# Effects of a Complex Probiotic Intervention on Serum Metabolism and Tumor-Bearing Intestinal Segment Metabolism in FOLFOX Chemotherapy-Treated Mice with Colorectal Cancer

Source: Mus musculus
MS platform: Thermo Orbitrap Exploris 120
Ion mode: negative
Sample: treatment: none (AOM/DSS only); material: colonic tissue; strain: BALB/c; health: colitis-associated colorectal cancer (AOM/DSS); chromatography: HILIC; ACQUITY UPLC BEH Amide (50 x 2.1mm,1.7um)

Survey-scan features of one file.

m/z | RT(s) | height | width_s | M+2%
146.965 | 10 | 1.1e7 | 9 | -
666.057 | 12 | 2.2e6 | 2 | -
98.949 | 12 | 2.9e7 | 2 | -
226.993 | 12 | 2.3e7 | 3 | -
100.946 | 12 | 9.3e6 | 2 | -
183.004 | 12 | 2.5e6 | 3 | -
489.275 | 12 | 2.5e6 | 2 | -
465.301 | 13 | 3.4e8 | 2 | 3
187.006 | 13 | 6.7e7 | 2 | 4
265.146 | 13 | 5.9e7 | 2 | 4
172.990 | 13 | 5.8e7 | 2 | 4
463.286 | 13 | 2.8e7 | 2 | -
293.178 | 13 | 2.7e7 | 3 | -
309.172 | 13 | 1.3e7 | 3 | -
188.985 | 13 | 1.0e7 | 2 | -
201.022 | 13 | 6.5e6 | 4 | -
337.204 | 13 | 4.9e6 | 2 | -
215.001 | 13 | 4.5e6 | 2 | -
337.037 | 13 | 3.6e6 | 4 | -
479.317 | 13 | 3.1e6 | 2 | -
363.016 | 13 | 2.6e6 | 2 | -
547.305 | 13 | 2.6e6 | 2 | -
203.001 | 13 | 2.4e6 | 6 | -
477.302 | 13 | 2.1e6 | 2 | -
563.279 | 13 | 1.7e6 | 2 | -
187.041 | 14 | 1.6e8 | 2 | 1
325.183 | 14 | 5.3e7 | 3 | 4
339.198 | 14 | 4.4e7 | 3 | -
186.045 | 14 | 4.0e7 | 2 | -
353.198 | 14 | 5.4e6 | 3 | -
321.042 | 14 | 4.7e6 | 3 | -
397.224 | 14 | 3.1e6 | 3 | -
190.051 | 14 | 2.6e6 | 2 | -
381.230 | 14 | 2.5e6 | 3 | -
481.297 | 14 | 2.0e6 | 2 | -
311.167 | 15 | 4.3e7 | 3 | 4
212.001 | 15 | 1.9e7 | 3 | 5
297.151 | 15 | 1.6e7 | 3 | -
394.077 | 15 | 1.4e7 | 3 | -
441.250 | 15 | 2.2e6 | 2 | -
188.001 | 15 | 1.9e6 | 3 | -
239.058 | 15 | 9.3e7 | 3 | -
223.027 | 15 | 7.5e7 | 3 | -
313.077 | 15 | 6.8e7 | 3 | 14
165.040 | 15 | 6.3e7 | 3 | 7
679.548 | 15 | 2.2e7 | 2 | -
303.051 | 15 | 2.0e7 | 3 | -
297.046 | 15 | 1.3e7 | 2 | -
240.058 | 15 | 1.2e7 | 2 | -
653.533 | 15 | 1.1e7 | 2 | -
820.183 | 15 | 1.1e7 | 2 | 59
112.985 | 15 | 1.1e7 | 3 | -
746.164 | 15 | 1.0e7 | 2 | 50
149.009 | 15 | 9.9e6 | 2 | -
224.026 | 15 | 9.7e6 | 2 | -
241.055 | 15 | 9.2e6 | 2 | -
894.201 | 15 | 8.3e6 | 2 | 63
225.024 | 15 | 7.5e6 | 2 | -
672.146 | 15 | 6.1e6 | 2 | 39
166.040 | 15 | 5.7e6 | 2 | -
91.022 | 15 | 5.4e6 | 2 | -
968.220 | 15 | 5.3e6 | 2 | 71
302.055 | 15 | 5.1e6 | 3 | -
225.061 | 15 | 3.0e6 | 3 | -
298.045 | 15 | 3.0e6 | 2 | -
704.552 | 15 | 2.6e6 | 2 | -
1042.238 | 15 | 2.5e6 | 2 | -
373.043 | 15 | 2.2e6 | 3 | -
299.025 | 15 | 1.7e6 | 3 | -
677.533 | 16 | 4.8e7 | 2 | -
146.965 | 16 | 4.4e7 | 3 | -
119.975 | 16 | 3.6e7 | 11 | -
675.517 | 16 | 3.1e7 | 2 | -
651.517 | 16 | 2.6e7 | 2 | -
649.502 | 16 | 1.1e7 | 2 | -
699.517 | 16 | 7.7e6 | 2 | -
701.532 | 16 | 7.0e6 | 2 | -
680.507 | 16 | 5.5e6 | 2 | -
196.010 | 16 | 3.1e6 | 3 | -
635.522 | 16 | 2.1e6 | 3 | -
217.017 | 16 | 1.9e6 | 3 | -
162.939 | 16 | 1.8e6 | 2 | -
413.288 | 17 | 2.5e8 | 2 | -
415.304 | 17 | 2.0e8 | 3 | -
389.289 | 17 | 4.3e7 | 2 | -
181.991 | 17 | 1.3e7 | 2 | -
285.221 | 17 | 9.9e6 | 3 | -
309.221 | 17 | 9.6e6 | 3 | -
462.292 | 17 | 9.4e6 | 2 | -
233.011 | 17 | 2.1e6 | 4 | -
819.513 | 17 | 9.8e7 | 2 | -
865.498 | 17 | 7.3e7 | 3 | -
817.498 | 17 | 5.5e7 | 3 | -
841.498 | 17 | 4.1e7 | 2 | -
843.513 | 17 | 3.4e7 | 2 | -
845.528 | 17 | 2.2e7 | 2 | -
432.250 | 17 | 1.5e7 | 2 | -
75.008 | 17 | 3.5e6 | 4 | -
218.996 | 17 | 2.7e6 | 7 | -
82.954 | 17 | 2.1e6 | 5 | -
821.528 | 18 | 5.1e7 | 3 | -
795.514 | 18 | 4.3e7 | 2 | -
793.499 | 18 | 2.8e7 | 2 | -
388.251 | 18 | 1.4e7 | 2 | -
390.267 | 18 | 8.0e6 | 3 | -
207.011 | 18 | 4.5e6 | 3 | -
331.262 | 19 | 4.4e8 | 2 | -
771.514 | 19 | 3.4e8 | 3 | -
773.529 | 19 | 3.1e8 | 3 | 17
769.499 | 19 | 1.3e8 | 3 | -
153.981 | 19 | 1.1e8 | 2 | -
747.514 | 19 | 6.9e7 | 2 | -
357.278 | 19 | 5.7e7 | 3 | -
309.278 | 19 | 4.8e7 | 4 | -
333.278 | 19 | 4.4e7 | 3 | -
359.294 | 19 | 4.0e7 | 2 | -
355.262 | 19 | 3.9e7 | 2 | -
337.310 | 19 | 3.0e7 | 2 | -
797.529 | 19 | 2.9e7 | 3 | -
799.544 | 19 | 2.0e7 | 2 | -
271.060 | 19 | 1.7e7 | 2 | -
335.294 | 19 | 1.4e7 | 2 | -
386.235 | 19 | 1.1e7 | 3 | -
308.118 | 19 | 7.5e6 | 3 | -
360.220 | 19 | 6.6e6 | 3 | -
786.503 | 19 | 6.5e6 | 7 | -
740.520 | 19 | 6.4e6 | 6 | -
137.024 | 19 | 5.5e6 | 2 | -
351.325 | 19 | 4.5e6 | 3 | -
789.504 | 19 | 3.7e6 | 7 | -
738.505 | 19 | 3.4e6 | 7 | -
300.121 | 19 | 3.0e6 | 2 | -
790.539 | 19 | 3.0e6 | 4 | -
766.507 | 19 | 2.0e6 | 9 | -
485.274 | 19 | 2.0e6 | 6 | -
303.231 | 19 | 2.3e9 | 3 | 2
327.231 | 19 | 1.3e9 | 3 | -
283.263 | 19 | 3.0e8 | 9 | 2
305.247 | 19 | 2.8e8 | 4 | 2
607.470 | 19 | 2.4e8 | 4 | -
631.470 | 19 | 2.4e8 | 2 | 29
329.247 | 19 | 1.7e8 | 3 | -
343.226 | 19 | 1.3e8 | 2 | -
655.470 | 19 | 1.2e8 | 2 | 28
609.485 | 19 | 8.4e7 | 2 | -
585.486 | 19 | 7.3e7 | 4 | -
301.216 | 19 | 5.1e7 | 3 | -
307.263 | 19 | 4.9e7 | 4 | -
563.502 | 19 | 4.4e7 | 4 | -
299.258 | 19 | 4.4e7 | 2 | -
583.470 | 19 | 4.0e7 | 4 | -
587.501 | 19 | 4.0e7 | 3 | -
110.975 | 19 | 3.8e7 | 3 | -
347.257 | 19 | 3.8e7 | 2 | -
561.486 | 19 | 3.1e7 | 4 | -
565.517 | 19 | 2.8e7 | 3 | -
611.501 | 19 | 2.7e7 | 2 | -
345.242 | 19 | 2.7e7 | 2 | -
271.227 | 19 | 2.4e7 | 2 | -
321.242 | 19 | 2.2e7 | 7 | -
559.470 | 19 | 1.9e7 | 4 | -
613.517 | 19 | 1.7e7 | 4 | -
535.471 | 19 | 1.7e7 | 5 | -
589.517 | 19 | 1.3e7 | 2 | -
539.502 | 19 | 1.1e7 | 6 | -
70.164 | 19 | 1.1e7 | 2 | -
80.965 | 19 | 9.2e6 | 2 | -
605.454 | 19 | 8.8e6 | 3 | -
325.216 | 19 | 7.9e6 | 2 | -
180.033 | 19 | 7.9e6 | 2 | -
567.532 | 19 | 7.7e6 | 2 | -
762.504 | 19 | 6.4e6 | 7 | 29
615.532 | 19 | 6.1e6 | 3 | -
249.006 | 19 | 5.6e6 | 3 | -
72.830 | 19 | 5.3e6 | 2 | -
295.263 | 19 | 5.0e6 | 6 | -
883.529 | 19 | 4.9e6 | 2 | -
581.455 | 19 | 4.5e6 | 5 | -
70.275 | 19 | 4.5e6 | 2 | -
259.242 | 19 | 3.5e6 | 2 | -
75.808 | 19 | 3.3e6 | 2 | -
297.278 | 19 | 3.0e6 | 5 | -
284.245 | 19 | 3.0e6 | 2 | -
70.388 | 19 | 2.4e6 | 2 | -
169.040 | 19 | 2.3e6 | 3 | -
281.247 | 20 | 6.6e8 | 6 | 2
279.231 | 20 | 3.9e8 | 5 | 1
319.226 | 20 | 2.1e8 | 7 | -
277.216 | 20 | 2.3e7 | 5 | -
537.486 | 20 | 2.0e7 | 5 | -
159.056 | 20 | 1.4e7 | 4 | -
269.247 | 20 | 1.1e7 | 7 | -
317.211 | 20 | 9.5e6 | 8 | -
267.232 | 20 | 7.6e6 | 5 | -
629.453 | 20 | 6.8e6 | 4 | -
681.510 | 20 | 4.3e6 | 5 | -
677.451 | 20 | 3.1e6 | 3 | -
683.526 | 20 | 2.5e6 | 5 | -
335.077 | 20 | 2.5e6 | 3 | -
189.066 | 21 | 8.7e6 | 4 | -
653.452 | 21 | 5.7e6 | 4 | -
339.208 | 21 | 2.8e6 | 4 | -
206.045 | 21 | 2.2e6 | 5 | -
492.258 | 21 | 1.2e8 | 3 | -
516.258 | 21 | 6.0e7 | 3 | -
470.274 | 21 | 2.8e7 | 3 | -
127.998 | 21 | 2.0e7 | 5 | -
468.258 | 21 | 1.6e7 | 4 | -
494.275 | 21 | 1.5e7 | 3 | -
188.034 | 21 | 1.5e7 | 5 | -
188.019 | 21 | 1.4e7 | 4 | -
472.290 | 21 | 1.1e7 | 4 | -
520.289 | 21 | 1.1e7 | 3 | -
518.274 | 21 | 7.7e6 | 3 | -
220.060 | 21 | 7.1e6 | 3 | -
160.040 | 21 | 5.5e6 | 5 | -
116.035 | 21 | 5.0e6 | 3 | -
116.928 | 21 | 4.6e6 | 9 | -
443.217 | 21 | 3.7e6 | 3 | -
145.013 | 21 | 3.1e6 | 7 | -
496.290 | 21 | 2.4e6 | 3 | -
669.424 | 21 | 2.3e6 | 3 | -
498.305 | 21 | 1.9e6 | 3 | -
121.971 | 21 | 1.9e6 | 10 | -
255.232 | 22 | 5.2e8 | 7 | 2
253.216 | 22 | 1.4e8 | 6 | 2
476.276 | 22 | 1.5e7 | 5 | -
241.216 | 22 | 1.4e7 | 7 | -
444.258 | 22 | 8.3e6 | 3 | -
511.471 | 22 | 8.2e6 | 5 | -
538.490 | 22 | 7.5e6 | 5 | -
225.993 | 22 | 6.3e6 | 4 | -
88.004 | 22 | 4.7e6 | 4 | -
520.245 | 22 | 4.2e6 | 6 | -
765.503 | 22 | 3.9e6 | 9 | -
509.455 | 22 | 3.8e6 | 5 | -
557.455 | 22 | 3.8e6 | 6 | -
377.234 | 22 | 2.8e6 | 14 | -
474.260 | 22 | 2.7e6 | 6 | -
533.455 | 22 | 2.7e6 | 7 | -
442.243 | 22 | 2.5e6 | 3 | -
79.957 | 22 | 2.2e6 | 21 | -
171.056 | 22 | 1.9e6 | 3 | -
413.206 | 22 | 1.8e6 | 5 | -
496.244 | 22 | 1.7e6 | 4 | -
251.014 | 22 | 5.6e7 | 5 | 3
227.201 | 22 | 3.9e7 | 5 | -
223.996 | 22 | 1.8e7 | 5 | -
536.284 | 22 | 5.2e6 | 3 | -
460.253 | 22 | 4.4e6 | 2 | -
488.284 | 22 | 3.4e6 | 3 | -
225.185 | 22 | 2.7e6 | 4 | -
399.219 | 22 | 2.1e6 | 11 | -
508.253 | 23 | 3.9e7 | 3 | -
532.253 | 23 | 1.6e7 | 3 | -
639.460 | 23 | 4.8e6 | 3 | -
199.169 | 23 | 4.1e6 | 3 | -
190.050 | 23 | 3.8e6 | 4 | -
663.460 | 23 | 3.2e6 | 3 | -
510.267 | 23 | 2.6e6 | 3 | -
373.258 | 23 | 2.5e6 | 3 | -
399.273 | 23 | 2.2e6 | 3 | -
177.040 | 23 | 1.9e6 | 5 | -
397.258 | 23 | 1.7e6 | 3 | -
421.257 | 23 | 1.7e6 | 3 | -
122.975 | 24 | 4.9e7 | 31 | 4
320.230 | 24 | 4.4e7 | 7 | -
506.212 | 24 | 6.9e6 | 3 | -
358.240 | 24 | 3.8e6 | 2 | -
775.543 | 24 | 3.3e6 | 3 | -
171.138 | 24 | 3.3e6 | 2 | -
883.530 | 24 | 2.4e6 | 5 | -
355.203 | 24 | 2.4e6 | 4 | -
312.001 | 24 | 2.2e6 | 3 | -
254.053 | 24 | 1.9e6 | 3 | -
807.514 | 24 | 1.9e6 | 7 | -
484.253 | 24 | 1.8e6 | 4 | -
407.255 | 24 | 6.8e7 | 3 | -
295.226 | 24 | 3.6e7 | 3 | -
747.515 | 24 | 3.5e7 | 3 | 13
433.270 | 24 | 1.4e7 | 3 | -
596.281 | 24 | 1.1e7 | 3 | -
297.242 | 24 | 1.0e7 | 3 | -
363.252 | 24 | 6.4e6 | 6 | -
293.211 | 24 | 5.6e6 | 3 | -
342.245 | 24 | 5.4e6 | 2 | -
745.498 | 24 | 3.8e6 | 3 | -
361.236 | 24 | 3.7e6 | 5 | -
356.170 | 24 | 3.7e6 | 3 | -
368.261 | 24 | 3.3e6 | 3 | -
476.202 | 24 | 3.2e6 | 3 | -
163.039 | 24 | 2.8e6 | 3 | -
761.530 | 24 | 2.0e6 | 3 | -
783.515 | 24 | 1.9e6 | 8 | -
431.255 | 24 | 1.9e6 | 2 | -
279.195 | 25 | 3.6e7 | 3 | 2
293.174 | 25 | 3.4e7 | 3 | -
157.123 | 25 | 2.9e7 | 3 | -
335.221 | 25 | 2.5e7 | 3 | -
359.221 | 25 | 1.1e7 | 3 | -
129.055 | 25 | 7.8e6 | 13 | -
281.211 | 25 | 5.0e6 | 3 | -
236.104 | 25 | 3.7e6 | 3 | -
337.236 | 25 | 3.2e6 | 7 | -
221.154 | 25 | 2.9e6 | 3 | -
613.297 | 25 | 2.7e6 | 2 | -
269.211 | 25 | 2.0e6 | 5 | -
268.030 | 26 | 2.3e7 | 4 | -
173.008 | 26 | 1.1e7 | 3 | -
205.034 | 26 | 9.8e6 | 3 | -
236.004 | 26 | 7.7e6 | 5 | -
241.011 | 26 | 6.4e6 | 4 | 34
99.008 | 26 | 3.8e6 | 9 | -
142.998 | 26 | 3.0e6 | 3 | -
112.987 | 26 | 2.5e6 | 4 | -
239.164 | 26 | 2.5e6 | 2 | -
477.247 | 26 | 2.4e6 | 2 | -
509.273 | 26 | 2.0e6 | 3 | -
158.201 | 26 | 4.8e6 | 3 | -
379.250 | 26 | 3.3e6 | 8 | -
129.019 | 26 | 2.9e6 | 7 | -
311.221 | 26 | 2.6e6 | 3 | -
143.107 | 26 | 2.4e6 | 3 | -
375.218 | 26 | 1.9e6 | 9 | -
435.286 | 27 | 2.3e7 | 3 | -
284.960 | 27 | 2.9e6 | 3 | -
286.958 | 27 | 2.9e6 | 3 | -
340.116 | 27 | 2.5e6 | 2 | -
437.303 | 27 | 2.4e6 | 3 | -
233.029 | 27 | 1.7e6 | 6 | -
409.270 | 28 | 2.3e7 | 3 | 3
80.916 | 28 | 7.1e6 | 3 | -
78.918 | 28 | 6.6e6 | 3 | -
140.986 | 28 | 5.0e6 | 5 | -
213.149 | 28 | 2.8e6 | 3 | -
267.195 | 28 | 2.1e6 | 5 | -
146.965 | 29 | 4.0e6 | 6 | -
414.211 | 30 | 2.0e7 | 3 | -
117.018 | 30 | 1.9e6 | 5 | -
351.216 | 30 | 2.2e7 | 3 | -
333.205 | 30 | 5.4e6 | 3 | -
125.035 | 30 | 4.7e6 | 3 | -
666.287 | 31 | 5.0e6 | 5 | 11
288.928 | 31 | 4.3e6 | 4 | -
840.955 | 31 | 2.6e6 | 3 | -
644.936 | 31 | 2.2e6 | 3 | 14
599.281 | 31 | 2.0e6 | 3 | -
856.928 | 31 | 1.7e6 | 3 | 16
379.013 | 32 | 7.3e7 | 3 | 3
189.003 | 32 | 5.7e7 | 4 | 2
117.019 | 32 | 3.9e7 | 3 | 1
161.008 | 32 | 1.6e7 | 4 | -
71.014 | 32 | 1.2e7 | 5 | -
312.986 | 32 | 1.2e7 | 4 | 4
400.995 | 32 | 7.6e6 | 3 | -
628.962 | 32 | 7.2e6 | 3 | 10
329.011 | 32 | 6.4e6 | 3 | -
612.988 | 32 | 5.8e6 | 3 | 6
606.980 | 32 | 4.6e6 | 3 | 11
416.969 | 32 | 3.1e6 | 3 | -
344.985 | 32 | 3.0e6 | 3 | -
257.027 | 32 | 2.4e6 | 3 | -
210.985 | 32 | 2.4e6 | 3 | -
199.021 | 32 | 1.9e6 | 5 | -
591.007 | 32 | 1.8e6 | 3 | -
196.010 | 32 | 9.3e6 | 4 | -
904.560 | 32 | 2.6e6 | 3 | 26
115.076 | 33 | 2.4e6 | 3 | -
248.079 | 33 | 1.8e6 | 4 | -
111.019 | 34 | 2.0e8 | 3 | -
774.540 | 35 | 1.5e7 | 3 | -
892.606 | 35 | 3.2e6 | 3 | -
824.577 | 35 | 2.0e6 | 3 | -
852.609 | 35 | 2.0e6 | 3 | -
746.509 | 36 | 4.2e7 | 3 | -
748.524 | 36 | 3.2e7 | 3 | -
750.540 | 36 | 2.5e7 | 3 | 15
772.525 | 36 | 1.8e7 | 3 | -
868.603 | 36 | 1.4e7 | 3 | 17
776.554 | 36 | 6.4e6 | 3 | -
864.572 | 36 | 4.2e6 | 3 | -
866.588 | 36 | 4.1e6 | 3 | -
778.571 | 36 | 3.5e6 | 3 | 18
115.039 | 36 | 2.7e6 | 17 | -
770.510 | 36 | 2.4e6 | 3 | -
722.509 | 36 | 4.1e7 | 3 | 17
840.572 | 36 | 1.4e7 | 3 | -
149.060 | 36 | 2.7e6 | 3 | -
80.279 | 36 | 2.0e6 | 3 | -
241.082 | 36 | 1.8e6 | 3 | -
766.536 | 37 | 2.5e7 | 4 | 15
790.535 | 37 | 9.1e6 | 3 | -
844.603 | 37 | 5.7e6 | 3 | -
788.519 | 37 | 3.7e6 | 3 | -
726.541 | 37 | 3.5e6 | 4 | 23
165.055 | 37 | 3.2e6 | 4 | -
794.570 | 37 | 2.6e6 | 5 | -
846.619 | 37 | 2.4e6 | 4 | -
557.286 | 37 | 1.9e6 | 3 | -
762.504 | 38 | 1.1e7 | 4 | -
